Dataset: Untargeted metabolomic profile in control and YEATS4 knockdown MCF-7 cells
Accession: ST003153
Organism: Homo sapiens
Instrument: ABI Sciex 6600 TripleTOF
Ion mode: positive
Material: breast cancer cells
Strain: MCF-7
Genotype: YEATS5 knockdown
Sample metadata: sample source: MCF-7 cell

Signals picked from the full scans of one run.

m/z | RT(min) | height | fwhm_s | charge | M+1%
169.139 | 9.56 | 3.9e3 | 13 | - | -
122.085 | 9.56 | 1.4e3 | 79 | - | -
647.486 | 9.58 | 1.5e3 | 8 | 1 | 45
353.949 | 9.59 | 2.0e3 | 51 | - | -
130.054 | 9.83 | 2.7e3 | 24 | - | -
228.204 | 10.00 | 1.5e3 | 21 | 1 | 21
130.163 | 10.03 | 1.9e3 | 7 | - | -
98.074 | 10.35 | 2.0e3 | 3 | - | -
81.047 | 10.35 | 1.7e3 | 3 | - | -
101.074 | 10.35 | 1.5e3 | 4 | - | -
239.098 | 10.36 | 1.7e3 | 36 | - | -
124.062 | 11.20 | 1.6e3 | 4 | - | -
124.090 | 11.22 | 1.5e3 | 4 | - | -
124.062 | 11.27 | 1.4e3 | 3 | - | -
124.090 | 11.32 | 1.7e3 | 4 | - | -
124.062 | 11.37 | 1.3e3 | 3 | - | -
124.090 | 11.45 | 1.9e3 | 31 | - | -
